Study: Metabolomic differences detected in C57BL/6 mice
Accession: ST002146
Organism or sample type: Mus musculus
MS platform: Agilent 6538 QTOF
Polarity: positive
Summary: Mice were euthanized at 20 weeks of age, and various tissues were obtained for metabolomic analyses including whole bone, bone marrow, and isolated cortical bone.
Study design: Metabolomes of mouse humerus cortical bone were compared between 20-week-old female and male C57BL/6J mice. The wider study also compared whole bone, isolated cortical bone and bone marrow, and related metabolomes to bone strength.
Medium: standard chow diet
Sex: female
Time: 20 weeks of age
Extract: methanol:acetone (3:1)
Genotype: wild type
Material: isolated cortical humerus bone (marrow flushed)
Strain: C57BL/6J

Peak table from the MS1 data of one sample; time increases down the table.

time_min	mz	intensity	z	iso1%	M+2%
22.03	480.811	1.6e3	-	-	-
22.03	681.704	1.6e3	-	-	-
22.03	766.675	1.5e3	-	-	-
22.03	596.724	1.3e3	-	-	-
22.05	192.941	4.6e3	-	-	-
22.05	335.879	4.5e3	-	-	-
22.05	165.922	3.3e3	-	-	-
22.05	395.830	1.8e3	-	-	-
22.05	252.893	1.8e3	-	-	-
22.05	621.746	1.8e3	-	-	-
22.05	451.788	1.7e3	-	-	-
22.05	623.742	1.6e3	-	-	-
22.05	590.809	1.5e3	-	-	-
22.05	337.877	1.5e3	-	-	-
22.05	650.763	1.4e3	-	-	-
22.05	256.261	1.2e3	-	-	-
22.05	198.860	1.2e3	-	-	-
22.08	308.859	4.2e3	-	-	-
22.08	310.855	3.4e3	-	-	-
22.08	393.833	3.2e3	-	-	-
22.08	281.839	2.8e3	-	-	-
22.08	223.878	2.3e3	-	-	-
22.08	505.829	2.3e3	-	-	-
22.08	563.787	2.2e3	-	-	-
22.08	362.897	2.1e3	-	-	-
22.08	142.945	2.1e3	-	-	-
22.08	256.818	1.5e3	-	-	-
22.08	565.779	1.4e3	-	-	-
22.08	706.718	1.4e3	-	-	-
22.08	447.872	1.3e3	-	-	-
22.10	335.872	5.4e3	-	-	-
22.10	277.917	3.1e3	-	-	-
22.10	420.853	2.8e3	-	-	-
22.10	366.816	1.8e3	-	-	-
22.10	594.730	1.4e3	-	-	-
22.12	116.102	1.9e3	-	-	-
22.12	167.917	1.3e3	-	-	-
22.12	269.129	1.3e3	-	-	-
22.14	337.870	1.6e3	-	-	-
22.14	318.884	1.5e3	-	-	-
